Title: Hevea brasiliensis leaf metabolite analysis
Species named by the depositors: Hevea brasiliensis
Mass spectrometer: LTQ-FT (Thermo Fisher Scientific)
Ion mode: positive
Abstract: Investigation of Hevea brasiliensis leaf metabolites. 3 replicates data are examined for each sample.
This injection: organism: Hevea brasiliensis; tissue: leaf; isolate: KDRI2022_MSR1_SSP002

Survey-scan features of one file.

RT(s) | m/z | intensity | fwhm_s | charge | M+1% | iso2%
1557 | 379.039 | 1.9e4 | 10 | - | - | -
1557 | 451.120 | 1.4e4 | 12 | - | - | -
1557 | 451.110 | 1.1e4 | 8 | - | - | -
1557 | 409.172 | 1.1e4 | 12 | 1 | 30 | -
1557 | 387.191 | 1.0e4 | 8 | - | - | -
1557 | 565.189 | 8.9e3 | 8 | - | - | -
1557 | 473.101 | 6.5e3 | 10 | - | - | -
1557 | 311.001 | 5.2e3 | 37 | - | - | -
1557 | 229.141 | 3.9e3 | 8 | - | - | -
1557 | 286.060 | 3.8e3 | 7 | - | - | -
1559 | 266.232 | 4.6e3 | 8 | - | - | -
1562 | 400.215 | 1.0e4 | 13 | - | - | -
1562 | 561.186 | 9.8e3 | 10 | - | - | -
1562 | 556.231 | 5.1e3 | 10 | - | - | -
1562 | 591.197 | 4.4e3 | 18 | - | - | -
1564 | 521.202 | 2.3e4 | 12 | 1 | 34 | -
1564 | 271.188 | 1.8e4 | 48 | - | - | -
1564 | 795.233 | 1.8e4 | 8 | - | - | -
1564 | 409.099 | 1.8e4 | 10 | 1 | 20 | -
1564 | 586.249 | 1.7e4 | 12 | 1 | 42 | -
1564 | 467.143 | 1.4e4 | 6 | - | - | -
1564 | 304.641 | 1.4e4 | 15 | - | - | -
1564 | 304.634 | 8.8e3 | 6 | - | - | -
1564 | 225.076 | 8.2e3 | 5 | - | - | -
1564 | 404.144 | 8.2e3 | 8 | - | - | -
1564 | 561.173 | 6.7e3 | 13 | - | - | -
1564 | 623.165 | 6.6e3 | 10 | - | - | -
1564 | 274.581 | 6.2e3 | 8 | - | - | -
1564 | 477.098 | 5.9e3 | 6 | - | - | -
1564 | 252.099 | 5.1e3 | 5 | - | - | -
1564 | 521.184 | 4.0e3 | 8 | - | - | -
1565 | 311.995 | 1.5e4 | 30 | - | - | -
1565 | 471.081 | 1.2e4 | 8 | - | - | -
1565 | 791.296 | 1.1e4 | 8 | - | - | -
1565 | 491.336 | 9.1e3 | 35 | - | - | -
1565 | 249.206 | 8.1e3 | 8 | - | - | -
1565 | 409.116 | 7.0e3 | 8 | - | - | -
1565 | 254.068 | 5.8e3 | 6 | - | - | -
1565 | 970.117 | 5.3e3 | 12 | - | - | -
1565 | 563.210 | 4.1e3 | 7 | - | - | -
1565 | 463.201 | 3.9e3 | 13 | - | - | -
1567 | 404.133 | 7.9e3 | 6 | - | - | -
1567 | 400.207 | 7.9e3 | 12 | - | - | -
1567 | 463.210 | 4.1e3 | 20 | - | - | -
1569 | 469.354 | 2.1e4 | 13 | - | - | -
1569 | 441.233 | 2.0e4 | 13 | - | - | -
1569 | 467.144 | 1.8e4 | 7 | - | - | -
1569 | 458.260 | 1.7e4 | 8 | - | - | -
1569 | 304.641 | 1.5e4 | 47 | - | - | -
1569 | 405.162 | 1.4e4 | 12 | - | - | -
1569 | 405.169 | 1.4e4 | 12 | - | - | -
1569 | 621.216 | 1.1e4 | 12 | - | - | -
1569 | 304.634 | 9.9e3 | 13 | 2 | 64 | -
1569 | 473.161 | 9.6e3 | 10 | - | - | -
1569 | 787.357 | 9.5e3 | 8 | - | - | -
1569 | 252.099 | 9.2e3 | 12 | - | - | -
1569 | 843.456 | 8.8e3 | 18 | 1 | 54 | -
1569 | 309.004 | 7.1e3 | 15 | - | - | -
1569 | 535.131 | 5.6e3 | 7 | - | - | -
1569 | 250.570 | 5.5e3 | 14 | - | - | -
1569 | 616.260 | 4.5e3 | 10 | - | - | -
1569 | 202.583 | 4.2e3 | 8 | - | - | -
1569 | 612.290 | 3.9e3 | 15 | - | - | -
1569 | 579.270 | 3.8e3 | 30 | - | - | -
1570 | 551.352 | 3.7e3 | 44 | - | - | -
1572 | 339.107 | 2.3e4 | 7 | - | - | -
1572 | 743.274 | 7.7e3 | 10 | - | - | -
1572 | 380.123 | 5.8e3 | 8 | 2 | 67 | -
1574 | 250.571 | 1.2e4 | 10 | 2 | 28 | -
1574 | 423.090 | 9.1e3 | 8 | - | - | -
1574 | 721.172 | 5.6e3 | 9 | - | - | -
1575 | 339.100 | 6.0e3 | 10 | - | - | -
1577 | 464.087 | 2.0e4 | 12 | - | - | -
1577 | 540.612 | 1.6e4 | 10 | - | - | -
1577 | 304.642 | 1.4e4 | 10 | 2 | 51 | -
1577 | 773.214 | 1.4e4 | 10 | - | - | -
1577 | 361.090 | 1.4e4 | 10 | - | - | -
1577 | 304.635 | 1.1e4 | 13 | - | - | -
1577 | 383.071 | 9.6e3 | 14 | - | - | -
1577 | 699.190 | 8.8e3 | 10 | - | - | -
1577 | 947.382 | 7.5e3 | 12 | - | - | -
1577 | 358.081 | 6.9e3 | 7 | - | - | -
1577 | 309.004 | 6.8e3 | 17 | - | - | -
1577 | 795.197 | 6.6e3 | 7 | - | - | -
1577 | 405.208 | 6.4e3 | 15 | - | - | -
1577 | 304.645 | 5.6e3 | 15 | - | - | -
1577 | 405.447 | 5.3e3 | 37 | - | - | -
1579 | 249.206 | 7.6e3 | 17 | - | - | -
1579 | 1120.727 | 6.6e3 | 10 | - | - | -
1580 | 817.990 | 5.3e3 | 14 | - | - | -
1580 | 553.930 | 5.0e3 | 28 | - | - | -
1580 | 821.391 | 3.8e3 | 54 | - | - | -
1582 | 303.141 | 4.3e3 | 7 | - | - | -
1582 | 272.191 | 4.1e3 | 10 | - | - | -
1586 | 208.039 | 6.1e3 | 24 | - | - | -
1586 | 541.281 | 5.0e3 | 27 | - | - | -
1589 | 627.205 | 4.1e3 | 12 | - | - | -
1591 | 591.205 | 2.6e4 | 10 | 1 | 20 | -
1591 | 731.161 | 2.2e4 | 10 | 1 | 43 | -
1591 | 586.249 | 1.6e4 | 10 | 1 | 26 | -
1591 | 1019.225 | 9.3e3 | 12 | 1 | 54 | -
1591 | 753.143 | 8.7e3 | 10 | - | - | -
1591 | 304.635 | 7.5e3 | 9 | - | - | -
1591 | 405.208 | 6.1e3 | 15 | - | - | -
1591 | 731.125 | 4.4e3 | 10 | - | - | -
1593 | 457.241 | 6.1e3 | 10 | - | - | -
1594 | 311.995 | 1.4e4 | 22 | - | - | -
1594 | 449.199 | 9.0e3 | 7 | - | - | -
1594 | 421.204 | 5.8e3 | 10 | - | - | -
1594 | 309.004 | 5.2e3 | 7 | - | - | -
1596 | 271.188 | 1.6e4 | 23 | - | - | -
1596 | 659.231 | 4.9e3 | 7 | - | - | -
1597 | 235.183 | 8.2e3 | 10 | - | - | -
1597 | 815.992 | 4.6e3 | 23 | - | - | -
1601 | 393.078 | 8.5e3 | 9 | - | - | -
1603 | 388.123 | 1.7e4 | 7 | - | - | -
1603 | 311.995 | 1.6e4 | 18 | - | - | -
1603 | 814.989 | 1.3e4 | 39 | - | - | -
1603 | 818.984 | 7.9e3 | 39 | - | - | -
1603 | 249.206 | 6.5e3 | 21 | - | - | -
1603 | 470.357 | 6.4e3 | 15 | - | - | -
1603 | 843.438 | 5.4e3 | 15 | - | - | -
1603 | 266.233 | 4.1e3 | 18 | - | - | -
1604 | 393.079 | 2.2e4 | 8 | 1 | 19 | -
1604 | 441.246 | 7.3e3 | 7 | - | - | -
1604 | 477.194 | 3.9e3 | 13 | - | - | -
1608 | 472.275 | 1.0e4 | 14 | - | - | -
1608 | 456.252 | 7.5e3 | 13 | - | - | -
1608 | 608.267 | 3.8e3 | 45 | - | - | -
1608 | 814.945 | 3.7e3 | 23 | - | - | -
1609 | 455.235 | 5.4e3 | 10 | - | - | -
1609 | 579.270 | 3.7e3 | 32 | - | - | -
1611 | 773.214 | 2.4e4 | 10 | 1 | 32 | -
1611 | 423.090 | 1.4e4 | 11 | - | - | -
1611 | 418.134 | 9.2e3 | 10 | - | - | -
1611 | 401.108 | 8.7e3 | 11 | - | - | -
1611 | 1124.649 | 8.6e3 | 174 | - | - | -
1611 | 867.198 | 7.9e3 | 14 | 1 | 48 | -
1611 | 405.208 | 6.5e3 | 10 | - | - | -
1611 | 455.244 | 5.7e3 | 8 | - | - | -
1611 | 311.001 | 5.6e3 | 27 | - | - | -
1611 | 477.216 | 4.4e3 | 8 | - | - | -
1611 | 540.605 | 4.3e3 | 10 | - | - | -
1612 | 579.150 | 2.4e4 | 11 | - | - | -
1612 | 623.165 | 1.8e4 | 10 | - | - | -
1612 | 280.597 | 1.1e4 | 12 | - | - | -
1612 | 795.197 | 1.0e4 | 8 | - | - | -
1612 | 659.819 | 9.7e3 | 8 | - | - | -
1612 | 472.276 | 7.1e3 | 5 | - | - | -
1612 | 405.459 | 7.0e3 | 21 | - | - | -
1612 | 272.191 | 4.2e3 | 28 | - | - | -
1612 | 623.139 | 3.7e3 | 6 | - | - | -
1614 | 561.186 | 2.5e4 | 13 | - | - | -
1614 | 561.173 | 2.3e4 | 10 | 1 | 23 | -
1614 | 330.110 | 1.2e4 | 8 | - | - | -
1614 | 556.218 | 1.1e4 | 10 | 1 | 29 | -
1614 | 556.231 | 1.0e4 | 15 | - | - | -
1614 | 521.202 | 6.6e3 | 6 | - | - | -
1615 | 867.214 | 1.4e4 | 18 | 1 | 63 | -
1615 | 510.179 | 1.1e4 | 10 | - | - | -
1615 | 250.570 | 7.2e3 | 8 | - | - | -
1615 | 361.089 | 6.7e3 | 9 | - | - | -
1615 | 867.166 | 3.8e3 | 13 | - | - | -
1617 | 280.592 | 6.2e3 | 12 | - | - | -
1617 | 419.189 | 4.5e3 | 9 | - | - | -
1619 | 464.086 | 1.4e4 | 9 | - | - | -
1619 | 358.081 | 8.4e3 | 9 | - | - | -
1619 | 309.004 | 7.7e3 | 38 | - | - | -
1619 | 553.930 | 4.4e3 | 26 | - | - | -
1619 | 340.109 | 4.3e3 | 14 | - | - | -
1621 | 339.100 | 2.0e4 | 12 | 1 | 18 | -
1621 | 250.571 | 1.5e4 | 11 | - | - | -
1621 | 562.198 | 1.3e4 | 6 | - | - | -
1621 | 361.090 | 1.3e4 | 9 | - | - | -
1621 | 230.057 | 4.6e3 | 9 | - | - | -
1621 | 250.566 | 4.2e3 | 7 | - | - | -
1622 | 383.072 | 8.5e3 | 11 | - | - | -
1622 | 715.155 | 6.6e3 | 9 | - | - | -
1622 | 249.206 | 5.8e3 | 31 | - | - | -
1622 | 339.111 | 5.7e3 | 11 | - | - | -
1624 | 469.353 | 2.5e4 | 9 | 1 | 33 | -
1624 | 271.188 | 1.8e4 | 34 | - | - | -
1624 | 553.261 | 1.6e4 | 63 | 3 | 85 | -
1624 | 236.184 | 1.6e4 | 21 | - | - | -
1624 | 380.023 | 1.5e4 | 288 | 1 | 21 | -
1624 | 304.641 | 1.4e4 | 28 | - | - | -
1624 | 473.168 | 1.2e4 | 5 | - | - | -
1624 | 435.220 | 1.1e4 | 11 | - | - | -
1624 | 491.336 | 1.0e4 | 25 | - | - | -
1624 | 586.250 | 1.0e4 | 11 | - | - | -
1624 | 304.634 | 9.4e3 | 7 | - | - | -
1624 | 405.208 | 8.8e3 | 25 | 2 | 30 | -
1624 | 405.459 | 6.3e3 | 23 | - | - | -
1624 | 405.447 | 6.1e3 | 29 | - | - | -
1624 | 405.196 | 6.1e3 | 12 | 2 | 27 | -
1624 | 311.001 | 6.1e3 | 11 | - | - | -
1624 | 266.233 | 4.3e3 | 24 | - | - | -
1624 | 844.458 | 4.2e3 | 19 | - | - | -
1624 | 415.198 | 4.2e3 | 18 | - | - | -
1626 | 591.205 | 1.6e4 | 12 | - | - | -
1626 | 307.994 | 1.3e4 | 181 | - | - | -
1626 | 765.265 | 5.7e3 | 7 | - | - | -
1626 | 406.232 | 5.6e3 | 12 | - | - | -
1628 | 479.187 | 9.4e3 | 10 | - | - | -
1628 | 411.188 | 9.4e3 | 12 | 1 | 21 | -
1628 | 799.411 | 7.0e3 | 7 | - | - | -
1630 | 477.231 | 8.7e3 | 12 | - | - | -
1630 | 411.195 | 6.2e3 | 11 | - | - | -
1630 | 208.039 | 5.6e3 | 26 | - | - | -
1630 | 255.110 | 3.9e3 | 8 | - | - | -
1630 | 255.108 | 3.8e3 | 8 | - | - | -
1631 | 473.170 | 2.5e4 | 8 | 1 | 23 | -
1631 | 379.039 | 2.4e4 | 18 | - | - | -
1631 | 591.318 | 6.0e3 | 9 | - | - | -
1631 | 541.157 | 5.9e3 | 10 | - | - | -
1631 | 382.029 | 5.4e3 | 7 | - | - | -
1631 | 570.827 | 4.9e3 | 31 | - | - | -
1631 | 609.304 | 3.9e3 | 21 | - | - | -
1631 | 473.154 | 3.7e3 | 8 | - | - | -
1633 | 435.220 | 1.3e4 | 12 | - | - | -
1633 | 765.258 | 1.1e4 | 9 | 1 | 29 | -
1633 | 304.634 | 9.9e3 | 36 | - | - | -
1633 | 480.169 | 7.6e3 | 12 | - | - | -
1633 | 760.303 | 7.3e3 | 7 | - | - | -
1635 | 843.455 | 8.2e3 | 21 | - | - | -
1637 | 483.280 | 8.0e3 | 12 | - | - | -
1638 | 565.155 | 9.4e3 | 10 | - | - | -
1638 | 382.029 | 5.2e3 | 13 | - | - | -
1638 | 587.137 | 5.0e3 | 10 | - | - | -
1638 | 415.449 | 4.0e3 | 17 | - | - | -
1638 | 330.109 | 3.7e3 | 13 | - | - | -
1640 | 439.158 | 6.3e3 | 8 | - | - | -
1640 | 387.126 | 4.7e3 | 10 | - | - | -
1640 | 510.162 | 4.3e3 | 10 | - | - | -
1642 | 341.138 | 6.4e3 | 7 | - | - | -
1642 | 811.904 | 6.4e3 | 26 | - | - | -
1642 | 311.001 | 4.3e3 | 15 | - | - | -
1643 | 561.186 | 2.6e4 | 12 | - | - | -
1643 | 561.173 | 2.1e4 | 10 | 1 | 25 | -
1643 | 623.165 | 1.8e4 | 10 | 1 | 32 | -
1643 | 278.120 | 5.0e3 | 10 | - | - | -
1643 | 553.590 | 4.1e3 | 15 | - | - | -
1645 | 330.110 | 1.2e4 | 8 | - | - | -
1645 | 280.597 | 1.2e4 | 13 | - | - | -
1645 | 280.592 | 8.0e3 | 10 | - | - | -
1645 | 629.182 | 7.2e3 | 10 | - | - | -
1645 | 521.202 | 3.7e3 | 15 | - | - | -
1646 | 558.255 | 1.7e4 | 11 | - | - | -
1646 | 617.263 | 6.1e3 | 13 | - | - | -
1646 | 405.207 | 5.0e3 | 19 | - | - | -
1648 | 311.001 | 5.5e3 | 7 | - | - | -
1652 | 621.215 | 2.1e4 | 11 | 1 | 30 | -
1652 | 616.260 | 1.9e4 | 13 | - | - | -
1652 | 1123.647 | 1.1e4 | 100 | - | - | -
1652 | 405.458 | 6.8e3 | 25 | - | - | -
1652 | 415.198 | 6.6e3 | 18 | - | - | -
1652 | 586.249 | 6.4e3 | 10 | - | - | -
1652 | 541.281 | 5.3e3 | 48 | - | - | -
1652 | 559.258 | 5.3e3 | 10 | - | - | -
1653 | 271.188 | 1.8e4 | 12 | - | - | -
1653 | 304.641 | 1.5e4 | 28 | - | - | -
1653 | 311.995 | 1.5e4 | 30 | 1 | 13 | -
1653 | 470.357 | 9.6e3 | 16 | - | - | -
1653 | 382.029 | 5.6e3 | 16 | - | - | -
1653 | 203.096 | 4.3e3 | 10 | - | - | -
1653 | 469.339 | 3.9e3 | 45 | - | - | -
1655 | 773.214 | 1.2e4 | 9 | 1 | 55 | -
1655 | 309.004 | 7.6e3 | 15 | - | - | -
1656 | 236.185 | 1.2e4 | 6 | - | - | -
1656 | 812.992 | 6.2e3 | 37 | - | - | -
1656 | 415.448 | 5.1e3 | 19 | - | - | -
1656 | 608.267 | 3.9e3 | 49 | - | - | -
1658 | 365.084 | 1.4e4 | 6 | - | - | -
1658 | 381.036 | 9.9e3 | 11 | - | - | -
1658 | 821.893 | 4.0e3 | 39 | - | - | -
1659 | 439.231 | 7.4e3 | 13 | - | - | -
1661 | 360.128 | 6.2e3 | 10 | - | - | -
1661 | 208.039 | 5.9e3 | 29 | - | - | -
1663 | 510.179 | 1.3e4 | 8 | - | - | -
1663 | 365.075 | 6.5e3 | 10 | - | - | -
1663 | 405.450 | 4.3e3 | 28 | - | - | -
1663 | 743.033 | 4.2e3 | 19 | - | - | -
1664 | 480.169 | 9.1e3 | 13 | - | - | -
1668 | 443.298 | 3.8e3 | 6 | - | - | -
1669 | 540.613 | 1.7e4 | 27 | - | - | -
1669 | 304.634 | 1.1e4 | 22 | - | - | -
1669 | 811.903 | 7.8e3 | 26 | - | - | -
1669 | 382.029 | 7.6e3 | 8 | - | - | -
1669 | 415.198 | 5.6e3 | 16 | - | - | -
1669 | 623.165 | 5.3e3 | 11 | - | - | -
1669 | 203.096 | 3.9e3 | 10 | - | - | -
1669 | 641.272 | 3.9e3 | 18 | - | - | -
1671 | 469.354 | 2.5e4 | 119 | - | - | -
1671 | 305.142 | 7.8e3 | 30 | - | - | -
1671 | 405.196 | 6.3e3 | 55 | - | - | -
1671 | 556.231 | 3.7e3 | 16 | - | - | -
1672 | 379.039 | 2.4e4 | 6 | 1 | 13 | 45
1672 | 561.186 | 8.2e3 | 14 | - | - | -
1672 | 249.206 | 8.1e3 | 29 | - | - | -
1672 | 553.929 | 6.9e3 | 40 | - | - | -
1672 | 309.004 | 6.1e3 | 24 | - | - | -
1672 | 1103.703 | 5.9e3 | 27 | - | - | -
1672 | 617.340 | 5.9e3 | 20 | - | - | -
1672 | 309.597 | 5.8e3 | 9 | - | - | -
1672 | 311.001 | 5.4e3 | 10 | - | - | -
1672 | 415.448 | 4.2e3 | 16 | - | - | -
1672 | 575.173 | 4.0e3 | 10 | - | - | -
1674 | 503.191 | 1.0e4 | 11 | - | - | -
1674 | 541.282 | 4.3e3 | 29 | - | - | -
1677 | 562.198 | 6.7e3 | 6 | - | - | -
1680 | 731.161 | 6.8e3 | 13 | - | - | -
1680 | 415.198 | 4.1e3 | 15 | - | - | -
1682 | 553.262 | 1.7e4 | 23 | - | - | -
1682 | 649.138 | 1.2e4 | 13 | - | - | -
1682 | 381.036 | 1.1e4 | 7 | - | - | -
1682 | 867.214 | 7.4e3 | 8 | - | - | -
1684 | 469.168 | 2.0e4 | 7 | 1 | 29 | -
1684 | 558.255 | 1.4e4 | 12 | - | - | -
1684 | 627.128 | 4.2e3 | 12 | - | - | -
1685 | 579.141 | 4.7e3 | 10 | - | - | -
1685 | 563.188 | 4.0e3 | 7 | - | - | -
1685 | 464.198 | 3.8e3 | 10 | - | - | -
1687 | 464.213 | 2.1e4 | 10 | 1 | 26 | -
1687 | 405.459 | 7.0e3 | 56 | - | - | -
1687 | 359.746 | 4.4e3 | 39 | - | - | -
1687 | 531.138 | 4.2e3 | 8 | - | - | -
1687 | 263.583 | 3.7e3 | 6 | - | - | -
1689 | 369.118 | 2.4e4 | 5 | 1 | 29 | -
1689 | 309.004 | 7.0e3 | 14 | - | - | -
1689 | 305.136 | 6.7e3 | 83 | - | - | -
1689 | 266.233 | 5.1e3 | 29 | - | - | -
1690 | 379.039 | 2.6e4 | 18 | - | - | -
1690 | 311.996 | 1.5e4 | 15 | - | - | -
1690 | 304.641 | 1.4e4 | 34 | - | - | -
1690 | 553.596 | 1.2e4 | 32 | - | - | -
1690 | 304.634 | 1.1e4 | 27 | 2 | 44 | -
1690 | 1124.647 | 7.5e3 | 37 | 1 | 44 | -
1690 | 405.208 | 7.3e3 | 13 | 2 | 40 | -
1690 | 208.039 | 6.6e3 | 34 | - | - | -
1690 | 369.109 | 6.4e3 | 11 | - | - | -
1690 | 539.189 | 5.6e3 | 16 | - | - | -
1690 | 415.198 | 4.9e3 | 8 | - | - | -
1690 | 492.339 | 4.8e3 | 31 | - | - | -
1690 | 821.362 | 3.9e3 | 24 | - | - | -
1692 | 369.114 | 5.3e3 | 10 | - | - | -
1695 | 559.179 | 8.1e3 | 11 | - | - | -
1695 | 311.001 | 6.4e3 | 27 | - | - | -
1697 | 491.335 | 5.8e3 | 9 | - | - | -
1697 | 554.223 | 4.6e3 | 8 | - | - | -
1700 | 388.205 | 1.3e4 | 6 | - | - | -
1700 | 404.224 | 8.2e3 | 11 | - | - | -
1700 | 477.171 | 8.1e3 | 11 | - | - | -
1700 | 995.476 | 5.3e3 | 9 | - | - | -
1700 | 570.827 | 4.0e3 | 14 | - | - | -
1701 | 409.172 | 1.2e4 | 11 | 1 | 37 | -
1701 | 387.191 | 8.8e3 | 11 | - | - | -
1701 | 404.217 | 8.4e3 | 13 | - | - | -
1701 | 208.039 | 6.0e3 | 10 | - | - | -
1701 | 254.104 | 5.8e3 | 10 | - | - | -
1703 | 471.154 | 1.4e4 | 13 | - | - | -
1703 | 539.141 | 5.5e3 | 11 | - | - | -
1703 | 816.971 | 5.0e3 | 26 | - | - | -
1703 | 382.029 | 4.9e3 | 23 | - | - | -
1704 | 405.207 | 6.3e3 | 8 | - | - | -
1704 | 844.458 | 4.1e3 | 50 | - | - | -
1706 | 415.448 | 4.5e3 | 18 | - | - | -
1706 | 843.439 | 3.8e3 | 29 | - | - | -
1708 | 787.279 | 1.1e4 | 13 | 1 | 36 | -
1708 | 304.634 | 8.7e3 | 26 | - | - | -
1708 | 420.223 | 6.7e3 | 11 | - | - | -
1708 | 782.324 | 6.2e3 | 13 | - | - | -
1708 | 369.152 | 5.7e3 | 8 | - | - | -
1708 | 305.144 | 5.4e3 | 10 | - | - | -
1708 | 364.197 | 3.7e3 | 10 | - | - | -
1708 | 272.191 | 3.6e3 | 55 | - | - | -
1711 | 293.124 | 3.9e3 | 10 | - | - | -
1713 | 653.176 | 2.3e4 | 10 | 1 | 29 | -
1713 | 379.039 | 2.0e4 | 24 | - | - | -
1713 | 295.603 | 1.6e4 | 10 | - | - | -
1713 | 324.602 | 1.5e4 | 8 | 2 | 39 | -
1713 | 551.192 | 1.1e4 | 8 | 1 | 31 | -
1713 | 453.172 | 7.9e3 | 5 | - | - | -
1713 | 295.596 | 7.4e3 | 10 | - | - | -
1713 | 249.206 | 6.9e3 | 13 | - | - | -
1713 | 587.244 | 6.3e3 | 12 | - | - | -
1713 | 309.004 | 6.2e3 | 13 | - | - | -
1713 | 541.280 | 6.2e3 | 29 | - | - | -
1713 | 448.216 | 6.1e3 | 5 | - | - | -
1713 | 608.267 | 4.9e3 | 54 | - | - | -
1714 | 496.276 | 1.4e4 | 8 | - | - | -
1714 | 659.193 | 1.2e4 | 10 | - | - | -
1714 | 586.261 | 1.1e4 | 6 | - | - | -
1714 | 501.231 | 1.1e4 | 10 | - | - | -
1714 | 1177.498 | 6.5e3 | 8 | 1 | 55 | -
1714 | 493.226 | 4.9e3 | 7 | - | - | -
1714 | 304.089 | 4.7e3 | 12 | - | - | -
1714 | 295.606 | 4.6e3 | 10 | - | - | -
1716 | 359.750 | 4.5e3 | 8 | - | - | -
1717 | 422.239 | 1.4e4 | 10 | 1 | 28 | -
1719 | 1120.729 | 5.6e3 | 39 | - | - | -
